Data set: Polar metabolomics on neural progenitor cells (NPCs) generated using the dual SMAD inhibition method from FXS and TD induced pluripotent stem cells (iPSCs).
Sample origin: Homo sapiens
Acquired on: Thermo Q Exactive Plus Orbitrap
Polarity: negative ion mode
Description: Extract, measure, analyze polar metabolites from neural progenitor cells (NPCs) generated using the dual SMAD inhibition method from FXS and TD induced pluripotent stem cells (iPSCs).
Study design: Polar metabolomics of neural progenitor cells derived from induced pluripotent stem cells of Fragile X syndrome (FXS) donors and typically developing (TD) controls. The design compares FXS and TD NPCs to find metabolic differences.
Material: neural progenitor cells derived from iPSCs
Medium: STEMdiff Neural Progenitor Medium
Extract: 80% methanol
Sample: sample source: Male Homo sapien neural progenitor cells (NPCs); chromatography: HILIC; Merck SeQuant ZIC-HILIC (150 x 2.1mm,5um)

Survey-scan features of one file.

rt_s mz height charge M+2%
341 267.066 1.6e5 - -
341 390.145 1.4e5 - -
341 406.140 1.4e5 - -
341 267.100 2.9e5 - -
341 252.089 1.7e5 - -
341 276.101 1.6e5 - -
341 378.145 1.4e5 - -
342 237.132 5.2e5 - -
342 107.049 3.7e5 - -
342 237.045 1.6e5 - -
342 157.086 1.4e5 - -
342 140.985 1.3e5 - -
342 278.116 2.8e5 - -
342 249.089 2.2e5 - -
342 362.150 1.5e5 - -
342 279.100 1.5e5 - -
342 266.080 1.4e5 - -
342 308.127 1.3e5 - -
344 103.039 2.3e5 - -
345 148.043 1.0e6 - -
345 203.082 1.0e6 - -
345 237.128 5.0e5 - -
345 448.179 3.0e5 - -
345 212.074 2.0e5 - -
345 427.103 5.3e5 1 -
346 513.147 3.8e5 - -
346 164.071 1.7e5 - -
346 82.048 1.3e5 - -
347 237.114 1.4e5 - -
348 117.020 7.6e5 - -
348 94.040 3.7e5 - -
348 141.066 2.8e5 - -
348 181.051 1.5e5 - -
348 134.054 1.4e5 - -
348 429.119 7.9e5 1 -
348 419.043 4.9e5 1 9
349 98.035 5.2e5 - -
349 425.172 4.3e5 1 -
349 100.003 3.3e5 - -
349 109.003 3.0e5 - -
349 79.029 2.9e5 - -
349 119.034 2.8e5 - -
349 137.054 2.4e5 - -
349 335.068 1.9e5 - -
349 72.008 1.9e5 - -
349 437.053 1.8e5 - -
349 132.029 1.8e5 - -
349 189.003 1.7e5 - -
349 129.029 1.7e5 - -
349 209.067 1.7e5 - -
349 85.003 1.6e5 - -
349 175.025 1.6e5 - -
349 154.025 1.6e5 - -
349 190.081 1.5e5 - -
349 108.027 1.5e5 - -
349 93.027 1.4e5 - -
349 199.081 1.4e5 - -
349 163.050 1.3e5 - -
349 142.050 1.2e5 - -
351 144.029 6.1e5 - -
351 126.018 5.2e5 - -
351 187.072 4.9e5 - -
351 84.019 2.9e5 - -
351 99.055 2.3e5 - -
351 757.254 1.7e5 - -
351 418.046 1.2e5 - -
352 384.145 4.3e5 1 -
352 91.021 2.5e5 - -
352 519.155 1.9e5 1 -
354 104.034 2.7e5 - -
354 176.001 2.7e5 - -
354 73.015 2.0e5 - -
354 130.050 1.3e5 - -
354 515.031 1.2e5 1 -
355 147.048 1.0e6 - -
355 441.166 4.0e5 1 -
355 182.963 1.3e5 - -
356 84.044 3.6e5 - -
356 124.047 1.8e5 - -
356 143.070 1.4e5 - -
357 406.127 4.2e5 1 -
358 124.990 8.6e5 - -
358 117.020 4.9e5 - -
358 100.998 3.1e5 - -
358 106.043 1.9e5 - -
358 135.970 1.7e5 - -
358 101.034 1.4e5 - -
358 173.056 1.4e5 - -
358 102.018 1.3e5 - -
358 188.082 1.3e5 - -
358 320.062 1.3e5 - -
359 338.073 3.0e5 - -
359 168.027 2.0e5 - -
361 320.011 2.5e5 - -
361 299.066 3.4e5 - -
362 203.067 6.4e5 - -
362 185.111 1.6e5 - -
362 85.003 1.4e5 - -
362 458.182 1.5e5 - -
363 117.020 5.1e5 - -
363 205.159 2.7e5 - -
363 73.028 2.2e5 - -
363 365.038 1.5e5 - -
363 170.071 1.4e5 - -
363 167.045 1.3e5 - -
363 237.081 1.3e5 - -
365 489.035 4.8e5 1 16
365 169.097 1.8e5 - -
366 122.966 1.3e5 - -
366 122.032 1.3e5 - -
368 126.055 1.3e5 - -
369 115.014 4.9e5 - -
369 104.024 4.1e5 - -
369 137.071 2.7e5 - -
369 102.055 2.1e5 - -
369 112.003 1.8e5 - -
369 103.039 1.5e5 - -
371 155.035 1.1e6 1 -
371 152.045 1.1e6 - -
371 200.094 1.1e6 - -
371 191.057 1.0e6 - -
371 185.082 1.0e6 - -
371 196.062 1.0e6 - -
371 174.066 1.0e6 - -
371 203.093 1.0e6 - -
371 134.071 1.0e6 - -
371 212.094 9.9e5 - -
371 165.077 9.9e5 - -
371 89.013 9.6e5 - -
371 119.060 9.5e5 - -
371 200.057 9.3e5 - -
371 178.061 9.1e5 - -
371 139.050 9.1e5 - -
371 243.100 8.8e5 - -
371 158.035 8.8e5 - -
371 120.019 8.8e5 - -
371 159.030 8.8e5 - -
371 199.062 8.7e5 - -
371 205.073 8.6e5 - -
371 241.084 8.4e5 - -
371 147.030 8.4e5 - -
371 203.057 8.4e5 - -
371 169.051 8.2e5 - -
371 160.062 8.2e5 - -
371 204.088 8.1e5 - -
371 174.078 8.0e5 - -
371 230.105 7.9e5 - -
371 191.093 7.8e5 - -
371 211.073 7.7e5 - -
371 142.040 7.6e5 - -
371 162.078 7.6e5 - -
371 176.046 7.5e5 - -
371 239.105 7.3e5 - -
371 177.041 7.3e5 - -
371 255.100 7.3e5 - -
371 242.105 7.2e5 - -
371 158.071 7.2e5 - -
371 151.050 7.1e5 - -
371 113.034 7.1e5 - -
371 193.072 7.0e5 - -
371 182.046 7.0e5 - -
371 143.035 7.0e5 - -
371 176.057 6.8e5 - -
371 226.073 6.8e5 - -
371 179.057 6.8e5 - -
371 229.084 6.7e5 - -
371 224.094 6.4e5 - -
371 94.028 6.4e5 - -
371 199.073 6.3e5 - -
371 170.046 6.1e5 - -
371 188.093 6.0e5 - -
371 135.019 6.0e5 - -
371 172.051 5.8e5 - -
371 185.046 5.8e5 - -
371 140.045 5.8e5 - -
371 149.035 5.8e5 - -
371 218.104 5.7e5 - -
371 162.030 5.7e5 - -
371 218.068 5.7e5 - -
371 217.073 5.6e5 - -
371 257.116 5.6e5 - -
371 223.073 5.6e5 - -
371 232.084 5.5e5 - -
371 227.105 5.3e5 - -
371 220.084 5.0e5 - -
371 267.100 5.0e5 - -
371 207.088 5.0e5 - -
371 230.068 5.0e5 - -
371 213.078 4.9e5 - -
371 115.029 4.9e5 - -
371 190.061 4.8e5 - -
371 212.057 4.7e5 - -
371 201.089 4.7e5 - -
371 97.003 4.7e5 - -
371 259.095 4.7e5 - -
371 219.088 4.6e5 - -
371 144.019 4.6e5 - -
371 282.111 4.5e5 - -
371 180.077 4.5e5 - -
371 215.093 4.5e5 - -
371 137.046 4.5e5 - -
371 117.045 4.4e5 - -
371 251.105 4.4e5 - -
371 252.100 4.4e5 - -
371 154.061 4.3e5 - -
371 189.041 4.3e5 - -
371 257.079 4.3e5 - -
371 153.030 4.3e5 - -
371 244.084 4.1e5 - -
371 215.057 4.1e5 - -
371 264.101 4.0e5 - -
371 206.068 4.0e5 - -
371 269.116 4.0e5 - -
371 197.083 4.0e5 - -
371 231.100 3.9e5 - -
371 227.068 3.9e5 - -
371 215.068 3.9e5 - -
371 258.100 3.7e5 - -
371 106.036 3.7e5 - -
371 222.078 3.7e5 - -
371 266.116 3.6e5 - -
371 235.074 3.6e5 - -
371 197.057 3.6e5 - -
371 174.041 3.6e5 - -
371 126.030 3.5e5 - -
371 149.082 3.5e5 - -
371 178.072 3.5e5 - -
371 273.111 3.5e5 - -
371 231.088 3.4e5 - -
371 271.095 3.4e5 - -
371 246.100 3.4e5 - -
371 108.032 3.4e5 - -
371 214.109 3.3e5 - -
371 226.110 3.3e5 - -
371 95.060 3.3e5 - -
371 239.069 3.2e5 - -
371 151.070 3.2e5 - -
371 155.045 3.2e5 - -
371 119.035 3.1e5 - -
371 187.081 3.1e5 - -
371 248.079 3.1e5 - -
371 192.088 3.1e5 - -
371 186.041 3.0e5 - -
371 201.041 3.0e5 - -
371 270.111 3.0e5 - -
371 182.056 3.0e5 - -
371 281.116 3.0e5 - -
371 254.105 3.0e5 - -
371 234.100 3.0e5 - -
371 294.111 3.0e5 - -
371 170.071 2.9e5 - -
371 168.040 2.9e5 - -
371 180.041 2.9e5 - -
371 141.029 2.9e5 - -
371 194.056 2.9e5 - -
371 268.096 2.8e5 - -
371 253.121 2.8e5 - -
371 164.057 2.7e5 - -
371 167.057 2.7e5 - -
371 96.044 2.7e5 - -
371 207.052 2.7e5 - -
371 221.068 2.6e5 - -
371 125.071 2.6e5 - -
371 179.093 2.6e5 - -
371 226.084 2.6e5 - -
371 256.095 2.6e5 - -
371 198.042 2.5e5 - -
371 260.115 2.5e5 - -
371 280.095 2.5e5 - -
371 199.098 2.5e5 - -
371 204.052 2.4e5 - -
371 139.061 2.4e5 - -
371 195.067 2.4e5 - -
371 153.066 2.4e5 - -
371 245.079 2.4e5 - -
371 188.046 2.4e5 - -
371 242.068 2.4e5 - -
371 262.095 2.4e5 - -
371 269.079 2.4e5 - -
371 238.084 2.4e5 - -
371 208.062 2.3e5 - -
371 265.121 2.3e5 - -
371 265.085 2.3e5 - -
371 241.121 2.3e5 - -
371 221.104 2.3e5 - -
371 233.068 2.3e5 - -
371 229.073 2.3e5 - -
371 256.084 2.2e5 - -
371 127.014 2.2e5 - -
371 252.089 2.2e5 - -
371 279.100 2.2e5 - -
371 209.067 2.2e5 - -
371 188.082 2.2e5 - -
371 250.085 2.2e5 - -
371 244.120 2.2e5 - -
371 129.045 2.2e5 - -
371 263.105 2.1e5 - -
371 296.127 2.1e5 - -
371 285.111 2.1e5 - -
371 139.014 2.1e5 - -
371 283.095 2.1e5 - -
371 174.030 2.1e5 - -
371 233.104 2.1e5 - -
371 176.093 2.0e5 - -
371 219.052 2.0e5 - -
371 271.131 2.0e5 - -
371 254.116 2.0e5 - -
371 236.094 2.0e5 - -
371 224.058 2.0e5 - -
371 195.052 1.9e5 - -
371 228.052 1.9e5 - -
371 299.126 1.9e5 - -
371 167.045 1.9e5 - -
371 310.106 1.9e5 - -
371 293.116 1.9e5 - -
371 152.082 1.9e5 - -
371 298.106 1.8e5 - -
371 232.120 1.8e5 - -
371 284.127 1.8e5 - -
371 286.106 1.8e5 - -
371 217.109 1.7e5 - -
371 312.122 1.7e5 - -
371 270.100 1.7e5 - -
371 166.025 1.7e5 - -
371 174.086 1.7e5 - -
371 254.080 1.6e5 - -
371 261.111 1.6e5 - -
371 321.122 1.6e5 - -
371 292.132 1.6e5 - -
371 290.116 1.6e5 - -
371 289.106 1.6e5 - -
371 247.095 1.6e5 - -
371 103.029 1.5e5 - -
371 310.143 1.5e5 - -
371 279.112 1.5e5 - -
371 287.126 1.5e5 - -
371 154.025 1.5e5 - -
371 223.083 1.5e5 - -
371 248.115 1.5e5 - -
371 206.057 1.4e5 - -
371 296.091 1.4e5 - -
371 322.143 1.4e5 - -
371 300.122 1.4e5 - -
371 178.025 1.4e5 - -
371 272.116 1.4e5 - -
371 295.106 1.4e5 - -
371 266.080 1.4e5 - -
371 224.069 1.4e5 - -
371 229.121 1.4e5 - -
371 325.117 1.4e5 - -
371 247.084 1.4e5 - -
371 241.073 1.3e5 - -
371 242.115 1.3e5 - -
371 275.090 1.3e5 - -
371 266.105 1.3e5 - -
372 183.067 1.0e6 - -
372 156.056 7.3e5 - -
372 243.062 4.7e5 1 -
372 192.077 3.1e5 - -
372 186.067 2.5e5 - -
372 168.077 2.3e5 - -
372 235.083 1.5e5 - -
372 297.111 1.4e5 - -
372 234.063 1.3e5 - -
375 325.185 4.7e5 - -
376 115.050 3.3e5 - -
376 137.986 1.8e5 - -
376 189.003 1.3e5 - -
376 220.936 1.3e5 - -
376 85.003 1.2e5 - -
379 76.987 5.4e5 - -
379 294.994 3.6e5 - -
379 162.959 3.0e5 - -
379 372.971 2.5e5 1 -
379 85.039 2.3e5 - -
379 83.032 2.2e5 - -
379 151.025 2.2e5 - -
379 73.015 2.0e5 - -
379 71.012 1.5e5 - -
379 239.140 1.4e5 - -
379 293.998 1.2e5 - -
379 131.090 1.2e5 - -
382 117.020 4.6e5 - -
382 360.088 3.3e5 - -
382 173.056 1.5e5 - -
382 174.030 1.4e5 - -
383 84.019 3.3e5 - -
383 109.003 2.6e5 - -
383 171.102 1.9e5 - -
383 101.034 1.7e5 - -
383 194.939 1.6e5 - -
383 103.039 1.5e5 - -
383 125.054 1.3e5 - -
383 192.033 1.3e5 - -
385 157.086 1.8e5 - -
385 102.018 1.2e5 - -
386 152.995 5.0e5 - -
386 255.133 1.5e5 - -
386 188.082 1.4e5 - -
386 148.014 1.3e5 - -
